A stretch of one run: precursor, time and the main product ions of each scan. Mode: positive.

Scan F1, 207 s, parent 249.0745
249.073 = 100
129.054 = 20
204.131 = 16
131.087 = 15
209.034 = 12
215.990 = 12
247.108 = 12
220.076 = 11
203.066 = 10
209.103 = 10

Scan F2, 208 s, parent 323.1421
323.147 = 100
167.137 = 11
305.130 = 9
171.137 = 9
321.211 = 8
185.087 = 7
193.138 = 7
250.084 = 7
307.063 = 6
301.054 = 6

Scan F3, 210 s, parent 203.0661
203.065 = 100
121.102 = 32
185.113 = 25
139.113 = 20
167.108 = 18
97.094 = 15
97.064 = 14
149.022 = 13
153.074 = 13
111.114 = 12

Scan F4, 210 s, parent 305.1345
305.131 = 100
99.019 = 16
121.105 = 16
181.121 = 15
284.066 = 14
105.037 = 14
124.068 = 13
155.108 = 13
285.199 = 12
129.096 = 11

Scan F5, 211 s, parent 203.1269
97.102 = 100
158.123 = 83
122.104 = 76
139.114 = 63
92.058 = 59
159.966 = 57
185.123 = 57
171.068 = 54
121.093 = 46
95.072 = 42

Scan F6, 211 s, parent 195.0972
105.060 = 100
176.063 = 90
119.087 = 88
171.045 = 83
191.065 = 68
191.047 = 58
135.083 = 52
188.969 = 52
192.071 = 32
137.091 = 16

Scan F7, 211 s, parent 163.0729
163.072 = 100
105.033 = 95
153.021 = 18
153.049 = 9

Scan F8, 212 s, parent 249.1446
249.142 = 100
123.078 = 5
247.103 = 5
154.983 = 4
123.061 = 4
188.057 = 4
128.918 = 4
221.054 = 4
149.138 = 4
207.079 = 4

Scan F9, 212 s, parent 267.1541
267.156 = 100
249.148 = 18
207.141 = 17
231.092 = 17
249.114 = 15
265.130 = 14
246.101 = 13
223.130 = 13
155.105 = 12
189.126 = 12

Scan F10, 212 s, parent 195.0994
149.129 = 100
177.093 = 79
159.111 = 74
169.082 = 64
179.078 = 49
189.051 = 24

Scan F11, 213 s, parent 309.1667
309.167 = 100
307.167 = 24
247.083 = 16
286.079 = 16
99.048 = 12
220.096 = 12
177.130 = 11
172.126 = 10
265.142 = 10
161.102 = 9

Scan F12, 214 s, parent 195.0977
195.101 = 100
177.134 = 26

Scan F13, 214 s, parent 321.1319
321.129 = 100
319.154 = 10
179.057 = 7
261.115 = 7
301.112 = 7
163.075 = 6
207.029 = 6
161.981 = 6
113.046 = 6
294.186 = 5

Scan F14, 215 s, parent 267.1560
267.155 = 100
251.130 = 10
185.076 = 9
167.109 = 8
133.099 = 8
139.101 = 7
209.113 = 6
249.127 = 6
183.116 = 5
262.042 = 5

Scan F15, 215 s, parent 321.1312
319.141 = 100
111.124 = 98
319.107 = 94
183.063 = 77
265.125 = 63
260.100 = 62
123.040 = 59
235.091 = 59
275.172 = 59
123.007 = 55

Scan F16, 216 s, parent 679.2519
365.132 = 100
337.105 = 56
366.133 = 20
338.113 = 10

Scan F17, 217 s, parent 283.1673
107.049 = 100
133.059 = 57
215.018 = 46
265.227 = 43
267.155 = 43
185.068 = 40
212.090 = 35
181.156 = 35
205.210 = 34
129.089 = 33

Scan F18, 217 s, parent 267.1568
267.154 = 100
249.146 = 24
97.051 = 19
208.159 = 18
248.134 = 18
233.153 = 16
183.113 = 16
189.129 = 14
163.061 = 13
206.084 = 13

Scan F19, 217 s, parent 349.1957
349.195 = 100
347.176 = 9
109.062 = 8
168.998 = 7
249.036 = 7
251.133 = 7
283.094 = 6
250.124 = 6
218.111 = 6
105.037 = 5

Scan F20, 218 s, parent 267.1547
267.156 = 100
265.256 = 26
143.126 = 16
249.109 = 15
142.115 = 13
187.156 = 11
135.103 = 11
129.124 = 10
243.055 = 10
208.143 = 10

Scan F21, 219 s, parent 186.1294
186.131 = 100
163.116 = 29
117.979 = 22
125.053 = 15
98.038 = 15
167.156 = 13
128.094 = 12
132.970 = 12

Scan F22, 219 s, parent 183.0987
183.099 = 100
165.090 = 31
137.097 = 21
107.952 = 20
177.966 = 18
123.047 = 16
164.111 = 15
167.109 = 14
131.966 = 13
159.958 = 12

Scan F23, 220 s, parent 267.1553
267.153 = 100
249.159 = 13
237.090 = 12
133.027 = 11
249.132 = 11
189.125 = 9
113.100 = 9
233.156 = 9
121.096 = 8
141.054 = 8

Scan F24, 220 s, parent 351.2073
351.208 = 100
349.200 = 55
349.160 = 22
149.047 = 13
349.094 = 13
164.082 = 11
165.092 = 11
333.211 = 11
209.075 = 10
333.060 = 9

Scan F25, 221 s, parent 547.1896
337.103 = 100
338.104 = 21
233.077 = 16
339.115 = 4
337.035 = 4

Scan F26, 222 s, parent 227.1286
211.102 = 100
149.060 = 52
107.091 = 51
191.140 = 43
208.138 = 40
225.108 = 38
171.105 = 38
181.055 = 37
210.156 = 37
174.148 = 37

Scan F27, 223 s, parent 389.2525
217.077 = 100
389.247 = 53
369.127 = 18
167.067 = 12
96.054 = 12
337.110 = 11
218.087 = 11
351.117 = 9
358.143 = 9
387.236 = 9

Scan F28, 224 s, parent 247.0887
183.070 = 100
191.139 = 100
227.130 = 92
215.116 = 82
197.995 = 78
215.025 = 77
124.093 = 75
193.123 = 75
222.930 = 72

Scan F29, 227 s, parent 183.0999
183.097 = 100
159.972 = 47
137.047 = 23
97.968 = 16
155.081 = 15
179.013 = 15
147.114 = 8

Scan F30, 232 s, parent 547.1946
337.103 = 100
338.107 = 20
233.078 = 17
337.048 = 14
339.110 = 5

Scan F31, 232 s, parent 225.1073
225.109 = 100
209.157 = 11
167.145 = 8
105.072 = 7
147.114 = 6
189.081 = 6
109.067 = 6
171.111 = 6
191.141 = 6
129.084 = 5

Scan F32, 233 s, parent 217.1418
153.125 = 100
93.062 = 46
125.095 = 41
215.021 = 37
197.009 = 34
199.142 = 28
163.109 = 24
129.124 = 11

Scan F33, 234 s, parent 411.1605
411.160 = 100
351.146 = 18
409.262 = 17
409.209 = 16
409.229 = 16
409.098 = 6
291.114 = 6
318.210 = 6
359.242 = 6
149.099 = 5

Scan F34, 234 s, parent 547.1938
337.103 = 100
338.110 = 27
233.076 = 27
337.035 = 5

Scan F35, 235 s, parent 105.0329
105.033 = 100
85.951 = 16

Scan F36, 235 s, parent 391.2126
373.224 = 100
391.209 = 53
355.210 = 24
213.119 = 17
374.223 = 13
111.082 = 11
389.158 = 10
373.154 = 10
227.133 = 10
217.136 = 9

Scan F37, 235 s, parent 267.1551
267.155 = 100
249.111 = 21
163.114 = 11
251.123 = 10
165.065 = 9
249.204 = 9
183.099 = 8
221.120 = 7
185.084 = 6
247.080 = 6

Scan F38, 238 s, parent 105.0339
105.031 = 100
105.011 = 22
105.075 = 13
105.441 = 6

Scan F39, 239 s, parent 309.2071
307.160 = 100
307.194 = 60
275.195 = 55
233.031 = 42
187.096 = 38
291.186 = 37
231.177 = 36
293.180 = 34
307.107 = 34
175.088 = 33

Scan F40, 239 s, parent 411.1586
409.212 = 100
409.253 = 57
291.096 = 34
355.227 = 30
124.085 = 27
127.099 = 27
393.228 = 27
303.145 = 24
251.157 = 22
245.060 = 21

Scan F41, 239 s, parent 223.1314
223.133 = 100
207.121 = 25
207.084 = 23
155.094 = 23
165.122 = 18
114.051 = 17
177.167 = 16
148.970 = 14
160.977 = 13
205.155 = 12

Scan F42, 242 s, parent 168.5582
105.020 = 100
105.033 = 66
149.009 = 31
97.970 = 28
113.098 = 26
109.064 = 22
163.004 = 18
84.045 = 5

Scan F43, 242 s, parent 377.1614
375.201 = 100
258.097 = 92
105.026 = 83
160.983 = 77
178.999 = 65
295.079 = 62
189.113 = 45
268.086 = 44
313.094 = 42
217.112 = 39

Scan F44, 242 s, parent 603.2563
365.133 = 100
261.110 = 31
366.130 = 25
367.145 = 4

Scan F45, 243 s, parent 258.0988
163.077 = 100
164.077 = 57
258.099 = 44
179.006 = 40
165.075 = 31
240.126 = 27
133.057 = 25
205.919 = 23
197.000 = 21
242.103 = 21

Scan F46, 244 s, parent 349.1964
349.198 = 100
347.185 = 8
163.075 = 7
101.064 = 6
347.159 = 6
125.060 = 5
85.067 = 4
105.035 = 4
261.106 = 4
307.149 = 4

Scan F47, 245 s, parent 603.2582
365.133 = 100
261.106 = 28
366.139 = 24
367.199 = 5
367.135 = 4

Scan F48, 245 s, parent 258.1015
215.023 = 100
240.128 = 91
164.077 = 75
197.017 = 66
163.070 = 57
178.999 = 57
206.094 = 28
160.992 = 27
239.144 = 26
198.013 = 25

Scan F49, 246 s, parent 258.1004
215.021 = 100
258.099 = 75
197.003 = 46
160.995 = 34
105.033 = 33
163.076 = 27
178.996 = 27
164.082 = 25
240.131 = 23
233.036 = 16

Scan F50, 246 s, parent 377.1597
258.101 = 100
295.083 = 56
160.987 = 32
179.000 = 22
105.030 = 21
313.103 = 18
277.075 = 18
215.022 = 18
295.051 = 17
197.015 = 15

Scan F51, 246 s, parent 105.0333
105.034 = 100
95.053 = 4

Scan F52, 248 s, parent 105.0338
105.033 = 100
105.016 = 26
105.070 = 12

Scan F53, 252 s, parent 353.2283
353.229 = 100
351.207 = 27
235.129 = 7
195.106 = 6
334.686 = 5
181.091 = 5
129.054 = 5
317.224 = 5
173.088 = 4
351.152 = 4

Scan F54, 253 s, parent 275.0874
275.085 = 100
157.089 = 6
133.089 = 5
151.110 = 5
233.041 = 4
260.110 = 3
179.013 = 3
216.139 = 3
241.097 = 2
259.077 = 2

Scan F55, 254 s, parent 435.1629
435.162 = 100
433.234 = 4
317.127 = 2
377.153 = 2
235.129 = 1
361.237 = 1
417.238 = 1
209.046 = 1
313.119 = 1
260.216 = 1

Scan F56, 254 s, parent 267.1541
267.155 = 100
207.137 = 11
204.159 = 8
147.109 = 8
216.057 = 7
155.110 = 6
231.161 = 6
225.188 = 6
112.082 = 5
182.089 = 5

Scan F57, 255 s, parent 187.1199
187.116 = 100
141.049 = 19
141.091 = 17
105.036 = 16
169.125 = 14

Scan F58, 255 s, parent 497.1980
497.196 = 100
261.107 = 96
259.095 = 63
262.113 = 23
377.151 = 21
437.188 = 17
267.158 = 11
437.138 = 10
495.248 = 10
260.088 = 9

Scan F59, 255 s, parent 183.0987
183.102 = 100
105.071 = 19
159.955 = 18
95.088 = 15
155.143 = 14
147.110 = 12
159.988 = 10
165.087 = 9
111.115 = 4

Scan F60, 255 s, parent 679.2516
365.133 = 100
337.106 = 54
366.132 = 16
365.079 = 11
338.096 = 8
367.138 = 6
337.039 = 5
366.069 = 4

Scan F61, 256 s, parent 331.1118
331.112 = 100
177.087 = 32
149.059 = 25
123.086 = 13
311.223 = 6
313.216 = 5
319.111 = 5
329.198 = 5
139.170 = 4
149.037 = 4

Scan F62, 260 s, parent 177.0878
177.085 = 100
126.356 = 5

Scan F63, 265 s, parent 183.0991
183.101 = 100
159.971 = 18
109.099 = 16
123.113 = 10
143.106 = 8
159.951 = 7
176.019 = 3

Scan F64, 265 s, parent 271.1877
271.188 = 100
262.991 = 13
83.088 = 12
161.130 = 11
149.050 = 10
161.894 = 9
253.218 = 9
217.191 = 8
247.036 = 8
269.202 = 7

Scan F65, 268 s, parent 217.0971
105.033 = 100
183.097 = 37
95.064 = 33
127.116 = 32
210.040 = 31
215.032 = 29
143.007 = 26
160.991 = 25
157.080 = 25
163.084 = 24

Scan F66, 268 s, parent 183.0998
183.096 = 100
167.106 = 13
142.067 = 11
140.948 = 11
155.102 = 9
113.965 = 7
143.112 = 5

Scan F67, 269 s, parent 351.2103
351.209 = 100
349.196 = 23
349.125 = 11
181.122 = 8
335.222 = 7
218.091 = 7
105.036 = 7
317.201 = 7
343.169 = 7
153.094 = 6

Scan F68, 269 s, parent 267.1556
267.153 = 100
263.082 = 22
127.074 = 17
121.086 = 16
165.132 = 14
249.194 = 14
128.053 = 13
153.153 = 12
197.000 = 12
207.142 = 12

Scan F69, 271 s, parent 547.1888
337.104 = 100
338.110 = 24
233.080 = 15

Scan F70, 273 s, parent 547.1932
337.102 = 100
338.107 = 23
233.080 = 16
339.111 = 9
337.041 = 4

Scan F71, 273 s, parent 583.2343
583.239 = 100
337.106 = 20
463.188 = 17
523.224 = 16
267.154 = 13
581.365 = 11
267.135 = 11
338.114 = 9
343.159 = 8
201.126 = 6

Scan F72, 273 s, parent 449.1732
449.178 = 100
149.060 = 68
193.085 = 40
241.140 = 38
227.128 = 35
429.249 = 34
447.228 = 22
259.144 = 22
203.119 = 17
447.274 = 17

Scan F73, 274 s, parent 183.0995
183.098 = 100
109.097 = 19
159.966 = 18
154.024 = 16
165.093 = 13
156.101 = 10

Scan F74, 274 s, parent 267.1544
267.153 = 100
251.204 = 20
238.035 = 17
221.098 = 16
233.159 = 15
203.072 = 15
97.106 = 14
129.069 = 13
222.113 = 13
249.144 = 13

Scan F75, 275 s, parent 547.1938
337.104 = 100
338.092 = 18
309.207 = 11
233.078 = 10
365.134 = 8
337.051 = 7
337.177 = 5
545.295 = 5
326.174 = 5
391.159 = 4

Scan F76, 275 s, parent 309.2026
309.199 = 100
291.194 = 54
123.044 = 51
293.183 = 37
177.125 = 29
237.099 = 28
307.110 = 22
274.194 = 19
251.097 = 19
290.140 = 19

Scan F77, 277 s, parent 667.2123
353.099 = 100
337.104 = 47
354.101 = 18
338.110 = 11

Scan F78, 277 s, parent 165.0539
165.057 = 100
105.036 = 16
163.077 = 9
121.028 = 8
106.028 = 8

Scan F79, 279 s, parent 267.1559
267.155 = 100
181.122 = 15
149.100 = 12
227.034 = 12
169.045 = 11
107.080 = 11
205.186 = 11
129.096 = 10
221.053 = 9
259.096 = 9

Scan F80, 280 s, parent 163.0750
105.034 = 100
91.050 = 23

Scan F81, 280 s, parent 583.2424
583.241 = 100
463.202 = 30
523.224 = 22
581.339 = 21
581.297 = 20
365.133 = 18
551.335 = 18
162.099 = 16
580.348 = 16
267.150 = 14

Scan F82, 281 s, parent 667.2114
337.103 = 100
353.101 = 72
338.104 = 17
354.109 = 14
335.183 = 7
354.062 = 5
353.018 = 4

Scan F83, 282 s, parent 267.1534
267.153 = 100
249.119 = 24
127.069 = 24
265.155 = 23
249.147 = 21
101.065 = 20
197.011 = 20
155.113 = 19
219.144 = 19
160.980 = 18

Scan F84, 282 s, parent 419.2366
399.236 = 100
233.078 = 59
245.145 = 55
417.248 = 51
127.076 = 49
227.126 = 43
137.062 = 35
289.093 = 32
171.114 = 29
190.998 = 29

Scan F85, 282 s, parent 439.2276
437.216 = 100
437.290 = 85
149.099 = 70
181.071 = 49
150.084 = 48
140.120 = 48
261.117 = 47
123.092 = 46
335.143 = 43
95.085 = 43

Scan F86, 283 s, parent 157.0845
157.081 = 100
139.110 = 37
97.103 = 17
93.061 = 16
89.940 = 11
111.126 = 4

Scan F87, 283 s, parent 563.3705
561.344 = 100
337.104 = 64
365.127 = 43
233.081 = 41
251.131 = 39
353.103 = 36
547.372 = 36
353.073 = 34
252.130 = 33
247.133 = 29

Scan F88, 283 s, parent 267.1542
265.142 = 100
125.090 = 93
249.127 = 88
127.075 = 76
112.078 = 75
193.088 = 72
153.092 = 70
111.112 = 63
203.041 = 63
251.202 = 58

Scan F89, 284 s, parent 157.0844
157.082 = 100
97.082 = 32
95.088 = 20
139.052 = 20
139.115 = 17
101.059 = 10

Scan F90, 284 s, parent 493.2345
491.286 = 100
267.044 = 52
337.109 = 52
253.147 = 42
97.064 = 38
491.199 = 29
445.296 = 27
423.198 = 27
195.111 = 26
285.110 = 25

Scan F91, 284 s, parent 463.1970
463.196 = 100
461.249 = 10
261.063 = 9
347.086 = 7
233.090 = 6
270.135 = 6
461.288 = 5
460.043 = 5
164.909 = 5
347.133 = 4

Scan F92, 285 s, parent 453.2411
453.246 = 100
451.266 = 17
451.240 = 15
123.073 = 10
451.192 = 10
227.122 = 8
121.098 = 7
265.191 = 7
291.124 = 7
270.142 = 6

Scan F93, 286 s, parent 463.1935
463.197 = 100
347.107 = 14
233.077 = 7
461.281 = 6
127.072 = 4
461.152 = 3
167.071 = 3
265.071 = 3
403.201 = 3
447.290 = 3

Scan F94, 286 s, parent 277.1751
219.057 = 100
201.044 = 71
109.104 = 68
171.123 = 68
177.113 = 66
172.114 = 64
231.210 = 64
195.082 = 62
243.117 = 59
275.079 = 58

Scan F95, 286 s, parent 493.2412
493.246 = 100
491.262 = 56
259.079 = 35
337.103 = 29
257.116 = 23
105.042 = 23
491.304 = 21
276.182 = 21
149.063 = 20
251.131 = 20

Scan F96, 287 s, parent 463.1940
463.195 = 100
347.109 = 14
233.082 = 5
348.123 = 5
461.214 = 5
461.174 = 5
339.167 = 4
347.068 = 4
461.252 = 4
243.087 = 4

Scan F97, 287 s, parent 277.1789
277.176 = 100
91.050 = 11
243.087 = 10
123.125 = 9
150.104 = 8
113.062 = 8
199.146 = 8
145.099 = 8
189.067 = 8
222.148 = 7

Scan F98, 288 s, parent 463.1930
463.193 = 100
243.084 = 9
443.262 = 8
217.074 = 6
461.237 = 6
95.080 = 6
461.307 = 5
244.087 = 5
289.145 = 5
444.298 = 5

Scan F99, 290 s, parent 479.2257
233.077 = 100
234.081 = 18
269.136 = 16
477.263 = 8
121.074 = 5
413.186 = 5
477.298 = 5
262.150 = 5
309.116 = 4
125.093 = 4

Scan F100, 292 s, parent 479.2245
233.075 = 100
477.246 = 37
477.201 = 31
269.137 = 28
234.073 = 28
233.031 = 24
183.085 = 18
414.185 = 18
239.123 = 16
249.182 = 16

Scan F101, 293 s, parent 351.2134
351.216 = 100
163.070 = 14
201.147 = 12
291.160 = 12
307.186 = 11
349.218 = 10
111.119 = 9
191.070 = 9
125.098 = 9
263.065 = 9

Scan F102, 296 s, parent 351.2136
349.197 = 100
126.102 = 23
162.138 = 21
305.220 = 20
297.175 = 19
228.149 = 18
239.159 = 17
335.167 = 17
172.109 = 16
249.144 = 16

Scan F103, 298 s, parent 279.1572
277.140 = 100
121.102 = 97
233.198 = 97
195.116 = 92
217.096 = 76
233.141 = 72
109.067 = 61
151.073 = 53
261.212 = 53
236.951 = 51

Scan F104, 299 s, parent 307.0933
305.154 = 100
107.073 = 81
173.073 = 80
105.038 = 74
247.183 = 68
261.062 = 64
217.082 = 61
199.052 = 59
283.026 = 58
253.150 = 49

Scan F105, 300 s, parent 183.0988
123.043 = 100
159.973 = 82
85.067 = 79
137.079 = 64

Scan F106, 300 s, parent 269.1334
267.147 = 100
167.028 = 73
165.024 = 69
235.167 = 64
99.048 = 60
197.124 = 58
141.096 = 55
183.105 = 55
155.120 = 49
233.106 = 41

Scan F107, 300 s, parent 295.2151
279.230 = 100
261.218 = 58
293.208 = 46
277.209 = 40
175.147 = 37
105.069 = 36
279.177 = 28
278.217 = 27
163.113 = 25
101.025 = 25

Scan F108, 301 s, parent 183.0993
159.968 = 100
159.944 = 39
165.081 = 13

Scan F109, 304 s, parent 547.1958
337.105 = 100
338.110 = 20
545.343 = 10
233.071 = 10
365.126 = 7
338.058 = 6
97.064 = 5
261.114 = 5
545.307 = 4
231.148 = 4

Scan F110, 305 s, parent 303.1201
303.122 = 100
285.093 = 8
209.087 = 6
127.076 = 6
200.105 = 6
301.238 = 6
109.104 = 5
141.080 = 5
246.145 = 5
287.149 = 5

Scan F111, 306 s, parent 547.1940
337.104 = 100
233.079 = 26
338.109 = 19
545.359 = 11
545.272 = 7
339.113 = 6
233.032 = 4

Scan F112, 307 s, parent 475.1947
163.073 = 100
117.094 = 46
261.110 = 46
105.034 = 41
473.204 = 36
295.099 = 35
473.254 = 35
473.348 = 33
164.081 = 32
233.065 = 30

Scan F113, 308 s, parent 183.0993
183.098 = 100
159.965 = 29
148.979 = 25
165.095 = 23
167.053 = 17
166.052 = 16
155.134 = 16
83.969 = 10

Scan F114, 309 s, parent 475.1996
163.076 = 100
475.202 = 34
233.075 = 28
149.023 = 24
257.086 = 23
473.275 = 18
473.199 = 16
237.062 = 15
89.059 = 14
267.160 = 14

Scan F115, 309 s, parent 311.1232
311.119 = 100
277.217 = 60
295.220 = 25
291.204 = 22
309.199 = 22
293.201 = 19
309.163 = 18
180.994 = 17
238.142 = 15
292.191 = 14

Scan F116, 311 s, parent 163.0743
163.073 = 100
105.031 = 40
105.010 = 18
93.056 = 8
117.982 = 7

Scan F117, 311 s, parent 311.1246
142.937 = 100
309.202 = 63
295.223 = 54
309.170 = 45
93.069 = 29
291.191 = 26
215.129 = 24
125.093 = 23
189.124 = 22
96.087 = 22

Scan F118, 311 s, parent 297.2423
279.237 = 100
295.218 = 51
195.133 = 36
232.210 = 34
161.131 = 25
163.067 = 25
280.247 = 23
181.153 = 22
163.101 = 21
189.116 = 21

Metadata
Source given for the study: environmental samples
Mass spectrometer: maXis
Setting: semi-arid steppe facility
Treatment: cadaver decomposition
Material: soil swab near human cadaver
Method: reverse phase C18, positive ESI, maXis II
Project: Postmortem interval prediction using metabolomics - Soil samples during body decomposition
